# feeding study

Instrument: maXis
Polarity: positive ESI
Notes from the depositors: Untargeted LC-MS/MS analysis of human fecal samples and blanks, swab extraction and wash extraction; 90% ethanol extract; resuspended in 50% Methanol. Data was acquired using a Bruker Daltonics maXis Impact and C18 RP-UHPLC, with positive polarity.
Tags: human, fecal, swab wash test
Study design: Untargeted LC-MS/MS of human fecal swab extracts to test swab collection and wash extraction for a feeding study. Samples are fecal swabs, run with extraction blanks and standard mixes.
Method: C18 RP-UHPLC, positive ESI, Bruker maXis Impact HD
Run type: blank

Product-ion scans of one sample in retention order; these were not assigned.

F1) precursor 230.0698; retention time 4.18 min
m/z 215.0218 = 18; 197.0129 = 27; 179.0007 = 23; 160.9907 = 25; 150.0624 = 9; 149.0595 = 62; 145.0185 = 4; 123.0812 = 5; 117.0021 = 4; 106.0375 = 12; 105.0334 = 100; 81.0712 = 5; 77.0386 = 11

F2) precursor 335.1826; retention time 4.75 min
m/z 335.1815 = 100; 333.1502 = 30; 279.1559 = 5; 277.1440 = 7; 275.1305 = 5; 221.1144 = 5; 205.0820 = 4; 179.0678 = 5; 175.0295 = 5; 145.1071 = 4; 139.0060 = 4; 137.0591 = 6; 123.0780 = 4; 123.0434 = 7; 109.0653 = 5; 107.0857 = 5; 101.0586 = 7; 97.0660 = 7

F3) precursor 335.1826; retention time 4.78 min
m/z 335.1825 = 100; 333.1535 = 26; 317.1666 = 4; 277.1389 = 5; 277.1001 = 3; 221.1159 = 3; 209.0793 = 3; 203.1043 = 5; 187.0250 = 3; 179.0971 = 3; 169.0927 = 3; 164.0767 = 3; 157.0141 = 3; 151.0766 = 4; 139.0052 = 6; 137.0928 = 3; 131.0694 = 6; 123.0816 = 5

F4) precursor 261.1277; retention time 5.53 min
m/z 261.1304 = 100; 259.1168 = 27; 169.0876 = 6; 163.0300 = 8; 159.0393 = 8; 123.0792 = 22; 121.1033 = 7; 121.0684 = 8; 116.9851 = 5; 109.0641 = 9

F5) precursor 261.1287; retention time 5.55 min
m/z 261.1298 = 100; 259.1143 = 17; 175.0327 = 6; 171.0305 = 6; 157.0166 = 6; 139.0064 = 5; 137.0963 = 7; 123.0813 = 18; 121.0280 = 5; 119.0870 = 5; 113.9944 = 5; 98.9748 = 7; 97.0656 = 5; 81.0707 = 5

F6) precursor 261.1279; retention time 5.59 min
m/z 261.1299 = 100; 259.1131 = 26; 189.1272 = 6; 157.0171 = 17; 153.0229 = 7; 139.0053 = 9; 123.0804 = 11; 121.1008 = 9; 119.0839 = 6; 95.0506 = 6; 81.0688 = 6

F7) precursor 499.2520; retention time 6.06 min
m/z 499.2489 = 15; 497.1798 = 100; 311.1482 = 14; 295.1547 = 20; 255.1206 = 14; 251.1265 = 14; 237.1099 = 34; 235.1321 = 18; 223.0956 = 15; 209.0808 = 29; 197.0782 = 23; 195.0999 = 14; 193.0836 = 18; 181.0840 = 24; 157.0189 = 15; 137.0560 = 12; 123.0800 = 13; 123.0424 = 40

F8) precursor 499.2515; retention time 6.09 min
m/z 497.1801 = 100; 381.0963 = 20; 267.1226 = 13; 255.1250 = 13; 237.1092 = 27; 235.1302 = 14; 233.0788 = 17; 207.1023 = 15; 197.0802 = 17; 195.0991 = 24; 193.0821 = 16; 181.0852 = 36; 179.0688 = 20; 139.0068 = 24; 123.0810 = 16; 123.0421 = 31; 101.0608 = 13; 99.0462 = 12

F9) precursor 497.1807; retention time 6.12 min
m/z 497.1801 = 100; 495.2661 = 3; 382.1002 = 8; 381.0956 = 28; 309.1688 = 4; 267.1227 = 4; 251.1284 = 7; 237.1118 = 6; 234.0836 = 4; 233.0799 = 45; 209.0793 = 4; 181.0859 = 5; 179.1062 = 4; 179.0685 = 3; 137.0587 = 4; 123.0819 = 6; 123.0428 = 10; 97.0648 = 3

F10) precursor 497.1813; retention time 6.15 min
m/z 497.1786 = 100; 381.0973 = 7; 277.0678 = 20; 267.1234 = 8; 253.1450 = 7; 251.1290 = 10; 237.1086 = 7; 235.1322 = 7; 233.0794 = 16; 223.0954 = 5; 193.0854 = 8; 181.0850 = 8; 177.0921 = 7; 137.0583 = 6; 129.0524 = 10; 123.0807 = 9; 123.0426 = 14; 113.0607 = 6

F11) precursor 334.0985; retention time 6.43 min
m/z 215.0247 = 4; 197.0138 = 6; 179.0031 = 6; 160.9925 = 6; 150.0643 = 11; 149.0610 = 100; 105.0346 = 44

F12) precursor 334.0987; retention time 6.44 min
m/z 215.0247 = 4; 197.0141 = 6; 179.0033 = 6; 160.9924 = 6; 150.0644 = 11; 149.0610 = 100; 105.0347 = 44

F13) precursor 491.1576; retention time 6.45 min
m/z 476.1136 = 15; 475.1103 = 51; 389.0943 = 11; 372.0857 = 5; 371.0838 = 22; 335.1010 = 9; 334.0988 = 100; 285.0670 = 9; 267.0560 = 11; 249.0451 = 8; 215.0246 = 10; 197.0141 = 11; 179.0032 = 13; 160.9926 = 10; 150.0643 = 10; 149.0609 = 95; 106.0378 = 6; 105.0347 = 61

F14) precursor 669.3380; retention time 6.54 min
m/z 669.3344 = 25; 391.2397 = 24; 374.2299 = 21; 373.2302 = 100; 357.1570 = 16; 355.2174 = 36; 355.1770 = 13; 354.0839 = 9; 353.1923 = 17; 353.1594 = 24; 353.0826 = 25; 352.1812 = 11; 338.1080 = 14; 337.1088 = 52; 209.0787 = 11; 181.0844 = 9; 137.0580 = 9; 123.0439 = 8

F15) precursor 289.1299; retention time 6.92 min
m/z 289.1280 = 100; 287.1075 = 7; 189.0456 = 10; 183.0815 = 5; 180.1078 = 5; 169.0893 = 7; 157.0206 = 11; 139.1126 = 7; 139.0764 = 6; 123.0854 = 17; 119.0869 = 7; 115.0099 = 5; 113.0600 = 7; 111.0454 = 6; 109.1020 = 8; 99.0473 = 5; 97.0655 = 7; 95.0867 = 15

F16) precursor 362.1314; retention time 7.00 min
m/z 197.0148 = 4; 164.0808 = 9; 163.0777 = 76; 106.0381 = 6; 105.0351 = 100

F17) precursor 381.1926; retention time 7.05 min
m/z 381.1918 = 22; 321.2379 = 8; 253.1074 = 7; 237.1119 = 8; 223.1010 = 7; 209.0802 = 18; 195.1050 = 7; 179.0694 = 7; 171.0368 = 9; 164.0803 = 12; 163.0779 = 100; 157.0197 = 7; 137.0607 = 8; 123.0440 = 7; 121.0640 = 8; 109.1040 = 7; 106.0371 = 7; 105.0349 = 69

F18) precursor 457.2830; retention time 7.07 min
m/z 457.2837 = 100; 455.2177 = 8; 454.1986 = 10; 253.1093 = 4; 237.1116 = 9; 209.0802 = 4; 197.0819 = 8; 195.1006 = 5; 183.0637 = 5; 181.0857 = 5; 179.1094 = 6; 179.0726 = 7; 137.0580 = 6; 123.0812 = 10; 123.0430 = 9; 121.0639 = 5; 109.0659 = 5; 97.0670 = 7

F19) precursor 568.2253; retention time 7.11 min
m/z 381.0991 = 9; 366.1437 = 14; 365.1419 = 49; 267.1237 = 4; 237.1134 = 5; 233.0830 = 11; 227.1780 = 7; 197.0793 = 5; 193.0873 = 9; 181.0852 = 6; 179.1062 = 4; 163.0780 = 5; 150.0667 = 10; 149.0623 = 100; 123.0426 = 5; 121.0640 = 5; 105.0353 = 13; 97.0665 = 5

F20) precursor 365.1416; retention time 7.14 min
m/z 365.1414 = 100; 243.1024 = 5; 215.0272 = 2; 197.0154 = 2; 179.0042 = 2; 165.0829 = 1; 164.0830 = 1; 163.0777 = 5; 161.9969 = 1; 160.9948 = 2; 106.0383 = 1; 105.0357 = 14; 95.0511 = 1

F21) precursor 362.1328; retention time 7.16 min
m/z 215.0263 = 4; 197.0152 = 6; 179.0044 = 6; 164.0813 = 10; 163.0780 = 82; 160.9930 = 6; 106.0390 = 8; 105.0354 = 100

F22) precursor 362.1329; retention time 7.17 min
m/z 215.0259 = 4; 197.0152 = 5; 179.0039 = 4; 164.0811 = 9; 163.0779 = 70; 160.9934 = 5; 106.0388 = 8; 105.0354 = 100

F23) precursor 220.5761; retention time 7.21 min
m/z 215.0258 = 35; 197.0149 = 53; 184.0065 = 16; 179.0046 = 47; 165.9959 = 5; 163.0781 = 7; 161.9932 = 4; 160.9935 = 38; 139.0094 = 5; 133.1045 = 6; 117.0052 = 5; 109.1074 = 5; 106.0393 = 11; 105.0355 = 100; 95.0515 = 15; 77.0398 = 9

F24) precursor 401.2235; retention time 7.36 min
m/z 255.1259 = 5; 215.0219 = 6; 197.0836 = 4; 197.0111 = 10; 187.0270 = 44; 170.0188 = 11; 169.0162 = 83; 163.0769 = 11; 159.0315 = 44; 151.0045 = 5; 142.0240 = 6; 141.0205 = 100; 125.0249 = 8; 123.0102 = 61; 121.1028 = 4; 105.0350 = 7; 97.0679 = 4

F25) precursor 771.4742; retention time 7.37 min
m/z 771.4730 = 100; 769.4895 = 5; 451.2374 = 4; 427.2006 = 3; 365.1407 = 5; 295.1580 = 3; 291.2373 = 4; 247.2094 = 6; 209.0832 = 6; 197.0809 = 3; 195.1029 = 3; 181.0861 = 4; 177.1159 = 6; 166.0922 = 4; 137.0596 = 3; 133.0884 = 11; 123.0439 = 6; 89.0609 = 4

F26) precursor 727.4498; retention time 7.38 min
m/z 727.4469 = 100; 725.4399 = 3; 495.2646 = 2; 451.2378 = 4; 385.1892 = 5; 366.1453 = 3; 365.1410 = 11; 291.2374 = 3; 255.1245 = 3; 247.2099 = 6; 181.0860 = 3; 177.1172 = 3; 166.0913 = 3; 144.0804 = 4; 137.0609 = 3; 133.0884 = 6; 123.0430 = 5; 89.0611 = 3

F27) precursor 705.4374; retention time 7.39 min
m/z 705.4333 = 86; 366.1455 = 18; 365.1424 = 100; 133.0887 = 4

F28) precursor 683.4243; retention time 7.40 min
m/z 683.4208 = 100; 680.9194 = 2; 680.4159 = 3; 495.2642 = 2; 451.2447 = 2; 407.2104 = 3; 366.1427 = 3; 365.1426 = 10; 341.1631 = 3; 339.1490 = 2; 291.2360 = 2; 247.2106 = 4; 209.0821 = 4; 177.1155 = 4; 166.0926 = 3; 133.0893 = 7; 123.0450 = 4; 89.0624 = 3

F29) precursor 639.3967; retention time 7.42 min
m/z 639.3917 = 100; 636.3860 = 5; 451.2391 = 2; 407.2072 = 3; 366.1479 = 3; 365.1410 = 12; 295.1582 = 4; 295.1195 = 3; 291.2382 = 2; 247.2098 = 4; 237.1136 = 3; 209.0817 = 2; 177.1157 = 3; 165.0918 = 3; 144.0797 = 3; 133.0888 = 5; 123.0438 = 3; 121.0654 = 2

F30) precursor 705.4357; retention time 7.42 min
m/z 705.4340 = 100; 703.3622 = 4; 366.1456 = 16; 365.2001 = 3; 365.1426 = 75; 329.1645 = 4; 291.2350 = 3; 247.2073 = 5; 209.0843 = 4; 197.0808 = 5; 181.0869 = 3; 177.1158 = 3; 163.0779 = 4; 144.0792 = 5; 137.0604 = 4; 133.0886 = 6; 123.0438 = 3; 121.0655 = 3

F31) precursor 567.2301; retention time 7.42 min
m/z 567.2292 = 100; 446.1983 = 5; 445.1914 = 18; 365.1425 = 5; 348.1192 = 5; 347.1161 = 19; 323.1502 = 2; 279.1239 = 3; 267.1251 = 3; 233.0833 = 3; 209.0818 = 3; 197.0834 = 3; 181.0881 = 3; 139.0789 = 3; 137.0600 = 2; 133.0902 = 3; 123.0842 = 2; 123.0438 = 2

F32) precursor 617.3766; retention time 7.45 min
m/z 617.3762 = 100; 558.0257 = 13; 540.0110 = 30; 477.9967 = 14; 475.9992 = 6; 415.9799 = 5; 413.9805 = 6; 393.9772 = 10; 365.1435 = 8; 329.1583 = 6; 323.1482 = 6; 209.0813 = 6; 197.0808 = 5; 181.0848 = 6; 137.0599 = 5; 133.0880 = 6; 123.0432 = 7; 121.0659 = 7

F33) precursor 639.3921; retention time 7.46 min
m/z 639.3905 = 100; 636.3806 = 8; 365.1403 = 15; 341.1606 = 7; 323.1496 = 8; 295.1549 = 12; 295.1208 = 7; 237.1135 = 7; 209.0805 = 9; 197.0819 = 8; 181.0877 = 7; 177.0920 = 6; 133.0880 = 6; 123.0830 = 8; 123.0441 = 10; 109.0672 = 7; 97.0666 = 6; 89.0620 = 7

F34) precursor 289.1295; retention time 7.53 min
m/z 289.1294 = 100; 255.1180 = 6; 193.0867 = 6; 169.0899 = 6; 165.0926 = 6; 159.1182 = 15; 157.0186 = 6; 149.0981 = 7; 147.1183 = 7; 123.0804 = 16; 113.0615 = 7; 111.0817 = 7; 109.0651 = 11; 107.0876 = 6; 101.0595 = 8; 98.9747 = 8; 97.0663 = 12

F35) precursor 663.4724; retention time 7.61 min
m/z 663.4719 = 100; 661.9085 = 3; 661.4563 = 13; 661.4030 = 4; 377.2664 = 1; 343.1791 = 1; 341.1596 = 1; 329.1593 = 2; 237.1113 = 2; 223.0956 = 1; 211.0953 = 2; 209.0815 = 2; 197.0812 = 3; 184.0749 = 9; 137.0589 = 2; 123.0803 = 2; 123.0432 = 3; 113.0589 = 1

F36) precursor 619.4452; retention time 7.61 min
m/z 619.4446 = 100; 617.4290 = 16; 617.3712 = 4; 558.0236 = 9; 541.0191 = 2; 540.0092 = 32; 477.9959 = 13; 475.9993 = 7; 455.9915 = 5; 415.9745 = 4; 413.9849 = 3; 393.9763 = 7; 351.9631 = 2; 331.9569 = 3; 329.1591 = 3; 269.9424 = 2; 197.0790 = 3; 123.0808 = 2

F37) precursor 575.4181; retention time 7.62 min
m/z 575.4186 = 100; 573.8522 = 2; 573.4025 = 15; 573.3481 = 2; 329.1620 = 2; 255.1236 = 2; 239.0935 = 2; 237.1120 = 2; 209.0817 = 2; 197.0804 = 2; 193.0867 = 2; 183.0660 = 2; 181.0853 = 3; 163.0779 = 5; 149.0604 = 6; 137.0599 = 2; 123.0429 = 5; 105.0360 = 3

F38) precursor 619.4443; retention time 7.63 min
m/z 619.4450 = 100; 617.4299 = 8; 558.0212 = 6; 540.0098 = 22; 477.9932 = 6; 475.9977 = 5; 455.9924 = 3; 415.9770 = 3; 413.9749 = 2; 393.9736 = 4; 351.9638 = 2; 331.9605 = 2; 329.1580 = 2; 289.9475 = 2; 209.0819 = 2; 197.0807 = 1; 123.0814 = 2; 123.0429 = 2

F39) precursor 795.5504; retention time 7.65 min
m/z 795.5518 = 100; 793.5355 = 2; 415.1973 = 1; 397.1860 = 1; 369.1892 = 1; 341.1648 = 1; 325.1655 = 1; 323.1508 = 1; 271.1172 = 1; 255.1235 = 1; 251.1273 = 1; 211.0970 = 1; 197.0793 = 2; 195.1022 = 2; 193.0843 = 1; 137.0592 = 2; 123.0437 = 3; 111.0834 = 1

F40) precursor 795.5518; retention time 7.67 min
m/z 795.5510 = 100; 793.5121 = 1; 793.3913 = 1; 415.1967 = 1; 403.2016 = 1; 329.1643 = 1; 323.1484 = 1; 267.1229 = 1; 237.1118 = 1; 223.0936 = 2; 211.0951 = 1; 209.0807 = 1; 197.0823 = 2; 193.0853 = 1; 181.0858 = 1; 123.0819 = 1; 123.0419 = 2; 97.0652 = 1

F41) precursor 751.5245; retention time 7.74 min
m/z 751.5245 = 100; 403.2036 = 1; 329.1606 = 1; 267.1262 = 1; 255.1220 = 1; 237.1141 = 1; 209.0784 = 1; 197.0816 = 1; 181.0856 = 1; 137.0601 = 1; 123.0444 = 1

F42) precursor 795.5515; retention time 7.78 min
m/z 795.5516 = 100; 501.2659 = 1; 341.1637 = 1; 209.0816 = 1; 197.0806 = 1; 137.0605 = 1; 133.0878 = 1; 123.0429 = 1

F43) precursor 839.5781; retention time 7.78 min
m/z 839.5787 = 100; 836.6342 = 1; 501.2654 = 1; 311.1475 = 1; 253.1076 = 1; 237.1137 = 1; 197.0822 = 1; 195.1040 = 1; 181.0836 = 1; 137.0593 = 1; 133.0874 = 1; 123.0818 = 1; 123.0441 = 1

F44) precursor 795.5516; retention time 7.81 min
m/z 795.5519 = 100; 501.2637 = 1; 237.1114 = 1; 123.0438 = 1

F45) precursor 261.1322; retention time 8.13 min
m/z 261.1334 = 100; 259.1156 = 20; 157.0179 = 7; 145.0184 = 10; 137.0971 = 6; 123.0820 = 11

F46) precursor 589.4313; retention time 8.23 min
m/z 589.4327 = 100; 587.4198 = 3; 329.1602 = 10; 271.1153 = 2; 255.1234 = 4; 237.1090 = 4; 211.0954 = 4; 209.0781 = 3; 197.0802 = 6; 195.1024 = 5; 193.0875 = 4; 181.0858 = 5; 169.0864 = 3; 165.0527 = 2; 137.0583 = 4; 123.0807 = 3; 123.0420 = 7; 97.0654 = 3

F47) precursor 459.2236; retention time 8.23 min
m/z 457.3525 = 100; 269.1353 = 4; 255.1222 = 4; 197.0777 = 7; 195.0997 = 5; 181.0849 = 6; 139.0751 = 6; 137.0600 = 6; 123.0828 = 5; 123.0434 = 11

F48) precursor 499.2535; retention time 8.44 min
m/z 497.2713 = 100; 441.2104 = 63; 385.1477 = 24; 309.1696 = 25; 295.1536 = 41; 267.1209 = 25; 255.1198 = 34; 237.1109 = 36; 223.0903 = 22; 209.0827 = 26; 195.0997 = 37; 193.0857 = 25; 183.0633 = 31; 181.0840 = 39; 137.0581 = 25; 123.0815 = 31; 123.0428 = 67; 97.0654 = 22

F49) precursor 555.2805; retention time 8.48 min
m/z 311.1490 = 30; 309.1339 = 30; 295.1510 = 31; 295.1190 = 27; 283.1210 = 23; 267.1193 = 22; 251.1263 = 24; 237.1106 = 33; 223.0934 = 23; 209.0801 = 32; 197.0786 = 29; 195.1000 = 45; 193.0852 = 34; 181.0852 = 40; 179.0675 = 27; 123.0806 = 36; 123.0425 = 100; 109.1010 = 22

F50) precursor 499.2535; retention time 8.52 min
m/z 497.2755 = 100; 441.2114 = 33; 295.1510 = 23; 267.1206 = 27; 255.1218 = 50; 253.1047 = 20; 237.1111 = 39; 223.0960 = 22; 209.0789 = 25; 195.1004 = 21; 193.0851 = 20; 183.0651 = 19; 181.0863 = 32; 179.1050 = 21; 137.0591 = 24; 123.0426 = 51; 109.1032 = 23; 95.0856 = 23

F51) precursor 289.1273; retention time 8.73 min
m/z 289.1280 = 100; 185.1182 = 4; 167.1075 = 5; 149.1346 = 6; 149.0962 = 4; 137.0988 = 5; 124.0879 = 4; 123.0818 = 12; 121.0995 = 10; 119.0857 = 5; 111.0828 = 5; 109.1038 = 6; 109.0657 = 10; 107.0883 = 8; 105.0705 = 7; 99.0444 = 13; 97.0650 = 5; 95.0863 = 8

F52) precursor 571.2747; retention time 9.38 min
m/z 569.2944 = 33; 329.1596 = 75; 325.1608 = 36; 313.1650 = 30; 295.1529 = 31; 267.1209 = 32; 255.1221 = 58; 253.1048 = 56; 237.1088 = 35; 209.0800 = 52; 197.0790 = 52; 195.0997 = 49; 193.0834 = 42; 183.0652 = 36; 181.0843 = 69; 137.0591 = 38; 123.0418 = 100; 121.0637 = 30

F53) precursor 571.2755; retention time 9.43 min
m/z 329.1592 = 50; 325.1637 = 38; 323.1482 = 34; 311.1498 = 53; 295.1525 = 36; 267.1206 = 49; 255.1210 = 51; 253.1053 = 38; 251.1257 = 33; 237.1107 = 35; 223.0954 = 32; 209.0803 = 64; 197.0786 = 57; 195.1006 = 52; 181.0845 = 95; 179.0677 = 40; 137.0574 = 56; 123.0418 = 100

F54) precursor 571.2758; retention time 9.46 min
m/z 569.2995 = 30; 329.1574 = 46; 313.1615 = 27; 295.1529 = 35; 281.1386 = 28; 267.1214 = 38; 255.1223 = 38; 237.1105 = 36; 223.0957 = 28; 209.0806 = 39; 197.0780 = 48; 195.1001 = 33; 193.0834 = 34; 181.0849 = 43; 179.0680 = 29; 137.0569 = 29; 123.0804 = 32; 123.0425 = 100

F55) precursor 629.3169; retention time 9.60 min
m/z 341.1566 = 58; 330.1591 = 36; 329.1593 = 87; 325.1632 = 42; 323.1473 = 53; 313.1618 = 36; 311.1490 = 42; 295.1521 = 36; 267.1213 = 38; 255.1236 = 58; 237.1095 = 52; 223.0953 = 40; 209.0800 = 100; 197.0799 = 85; 195.0999 = 54; 181.0851 = 63; 137.0580 = 51; 123.0427 = 75

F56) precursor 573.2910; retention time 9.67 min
m/z 571.4705 = 80; 329.1583 = 100; 313.1664 = 31; 311.1479 = 48; 267.1186 = 35; 255.1205 = 82; 253.1067 = 33; 251.1266 = 34; 237.1107 = 69; 223.0945 = 32; 209.0795 = 53; 197.0787 = 68; 195.1000 = 79; 181.0842 = 85; 179.0695 = 34; 137.0585 = 52; 123.0807 = 33; 123.0414 = 84

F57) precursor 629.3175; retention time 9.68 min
m/z 341.1586 = 64; 329.1570 = 95; 325.1642 = 45; 323.1469 = 50; 313.1634 = 39; 311.1477 = 64; 295.1535 = 52; 255.1217 = 65; 253.1065 = 47; 237.1114 = 42; 223.0961 = 38; 211.0961 = 41; 209.0786 = 60; 197.0798 = 64; 193.0858 = 60; 181.0843 = 70; 137.0574 = 51; 123.0421 = 100

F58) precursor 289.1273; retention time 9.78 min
m/z 289.1279 = 100; 287.1053 = 7; 243.1205 = 5; 233.1146 = 5; 217.1275 = 4; 201.1260 = 4; 145.1022 = 4; 137.0974 = 4; 124.1212 = 4; 123.1132 = 4; 123.0808 = 8; 121.1020 = 4; 111.0804 = 5; 107.0849 = 5; 99.0429 = 4; 97.1032 = 5; 95.0845 = 10; 85.0657 = 4

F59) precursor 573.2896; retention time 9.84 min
m/z 571.4683 = 72; 329.1584 = 85; 313.1628 = 31; 295.1534 = 32; 271.1162 = 27; 267.1215 = 35; 255.1203 = 63; 251.1269 = 29; 237.1105 = 33; 211.0972 = 27; 209.0787 = 45; 197.0782 = 50; 195.1000 = 39; 193.0833 = 28; 181.0844 = 50; 137.0582 = 62; 123.0797 = 31; 123.0413 = 100

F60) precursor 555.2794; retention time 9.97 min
m/z 555.2870 = 31; 552.6385 = 72; 311.1458 = 33; 295.1526 = 59; 295.1150 = 39; 255.1211 = 50; 253.1060 = 31; 251.1260 = 33; 237.1098 = 65; 223.0933 = 34; 209.0801 = 51; 195.0997 = 65; 193.0837 = 34; 181.0853 = 67; 179.0695 = 43; 137.0574 = 47; 123.0809 = 40; 123.0425 = 100

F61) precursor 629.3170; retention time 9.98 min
m/z 341.1583 = 37; 329.1570 = 100; 327.1401 = 31; 323.1478 = 32; 313.1628 = 34; 311.1491 = 47; 267.1214 = 40; 255.1221 = 65; 251.1261 = 36; 237.1105 = 62; 209.0794 = 59; 197.0790 = 59; 195.1006 = 43; 193.0861 = 38; 181.0846 = 56; 179.1079 = 33; 137.0577 = 54; 123.0421 = 83

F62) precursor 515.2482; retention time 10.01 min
m/z 513.2645 = 33; 325.1605 = 27; 311.1467 = 30; 295.1516 = 34; 269.1361 = 27; 267.1199 = 52; 255.1225 = 62; 253.1044 = 31; 251.1283 = 36; 237.1090 = 69; 209.0785 = 52; 197.0791 = 60; 195.0999 = 55; 181.0839 = 63; 137.0970 = 28; 137.0585 = 51; 123.0809 = 35; 123.0420 = 100

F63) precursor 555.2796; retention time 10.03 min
m/z 552.6373 = 67; 311.1490 = 52; 309.1358 = 37; 295.1512 = 39; 295.1164 = 38; 251.1257 = 55; 237.1106 = 50; 235.1331 = 37; 223.0937 = 44; 209.0802 = 46; 197.0791 = 49; 195.0997 = 64; 193.0838 = 41; 181.0839 = 62; 179.1051 = 34; 137.0580 = 53; 123.0810 = 34; 123.0416 = 100

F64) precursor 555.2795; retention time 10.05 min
m/z 553.2692 = 40; 552.6377 = 91; 329.1587 = 45; 311.1492 = 51; 295.1511 = 56; 295.1171 = 45; 255.1210 = 58; 251.1259 = 57; 237.1110 = 67; 223.0968 = 47; 209.0792 = 63; 197.0787 = 42; 195.0991 = 47; 193.0849 = 49; 181.0841 = 100; 137.0580 = 57; 123.0798 = 62; 123.0417 = 93

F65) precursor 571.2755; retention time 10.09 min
m/z 329.1594 = 70; 327.1438 = 35; 325.1634 = 40; 295.1530 = 50; 267.1210 = 50; 255.1217 = 56; 253.1059 = 48; 251.1273 = 36; 237.1117 = 54; 209.0799 = 70; 197.0790 = 73; 195.1003 = 55; 193.0860 = 51; 183.0632 = 40; 181.0844 = 58; 137.0582 = 54; 123.0815 = 45; 123.0423 = 100

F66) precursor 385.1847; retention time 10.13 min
m/z 295.1511 = 15; 255.1212 = 100; 237.1096 = 25; 223.0943 = 18; 197.0797 = 29; 195.1020 = 14; 183.0628 = 60; 181.0849 = 45; 179.1042 = 20; 179.0699 = 23; 153.0907 = 14; 139.0747 = 17; 137.0975 = 15; 137.0587 = 24; 123.0808 = 37; 123.0420 = 50; 121.1022 = 15; 121.0639 = 31

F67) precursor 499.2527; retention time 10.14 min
m/z 499.2546 = 27; 309.1691 = 23; 295.1510 = 23; 255.1226 = 51; 253.1435 = 23; 251.1281 = 31; 237.1103 = 57; 235.1321 = 29; 223.0947 = 35; 209.0792 = 42; 197.0800 = 27; 195.0997 = 40; 193.0843 = 25; 181.0844 = 61; 177.0902 = 29; 137.0576 = 27; 123.0816 = 47; 123.0419 = 100

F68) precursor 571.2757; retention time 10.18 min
m/z 329.1588 = 70; 313.1647 = 36; 311.1472 = 37; 295.1502 = 35; 267.1202 = 54; 255.1222 = 49; 253.1417 = 29; 251.1258 = 29; 237.1110 = 48; 223.0939 = 34; 209.0786 = 50; 197.0782 = 59; 195.1003 = 40; 193.0822 = 36; 181.0853 = 69; 137.0585 = 35; 123.0805 = 34; 123.0422 = 100

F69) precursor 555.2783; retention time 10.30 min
m/z 555.2761 = 36; 553.3022 = 41; 552.6400 = 98; 551.6350 = 45; 329.1573 = 40; 295.1535 = 82; 255.1204 = 57; 237.1099 = 94; 235.1306 = 41; 223.0937 = 40; 209.0795 = 74; 197.0804 = 49; 195.1014 = 62; 181.0850 = 93; 179.1054 = 40; 137.0580 = 54; 123.0811 = 61; 123.0428 = 100

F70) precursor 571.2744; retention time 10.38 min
m/z 569.2936 = 46; 329.1567 = 67; 313.1644 = 34; 311.1483 = 48; 295.1529 = 42; 267.1216 = 49; 255.1192 = 46; 237.1108 = 61; 223.0940 = 32; 209.0795 = 48; 197.0782 = 66; 195.0989 = 45; 193.0846 = 33; 183.0637 = 33; 181.0836 = 67; 179.0676 = 44; 137.0576 = 65; 123.0422 = 100

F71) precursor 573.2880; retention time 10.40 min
m/z 571.4728 = 37; 571.2717 = 29; 329.1581 = 100; 313.1634 = 42; 311.1482 = 30; 295.1532 = 28; 255.1216 = 57; 253.1414 = 29; 237.1122 = 39; 209.0778 = 36; 197.0781 = 61; 195.1007 = 37; 181.0842 = 63; 165.0527 = 32; 139.0743 = 35; 137.0574 = 48; 123.0824 = 37; 123.0416 = 89

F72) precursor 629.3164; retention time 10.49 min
m/z 627.5325 = 68; 341.1581 = 35; 329.1588 = 100; 325.1612 = 39; 323.1499 = 31; 313.1608 = 32; 311.1459 = 44; 295.1498 = 37; 255.1205 = 76; 237.1089 = 52; 223.0955 = 31; 209.0798 = 53; 197.0774 = 47; 195.0993 = 52; 181.0842 = 58; 179.0687 = 33; 137.0574 = 47; 123.0427 = 74

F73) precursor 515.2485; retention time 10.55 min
m/z 513.2679 = 41; 325.1629 = 38; 267.1203 = 52; 255.1198 = 60; 237.1113 = 40; 209.0802 = 51; 197.0773 = 47; 195.1000 = 64; 193.0841 = 34; 183.0631 = 36; 181.0835 = 95; 179.0675 = 30; 139.0749 = 48; 137.0578 = 54; 124.0866 = 37; 123.0798 = 100; 123.0424 = 91; 97.0647 = 41

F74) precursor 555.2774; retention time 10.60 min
m/z 555.2781 = 27; 553.2951 = 30; 552.6365 = 65; 309.1672 = 35; 295.1537 = 27; 295.1165 = 35; 255.1217 = 35; 237.1089 = 55; 209.0784 = 59; 197.0791 = 40; 195.1009 = 44; 193.0833 = 35; 181.0842 = 48; 137.0967 = 26; 124.0878 = 36; 123.0809 = 49; 123.0420 = 100; 109.1022 = 30
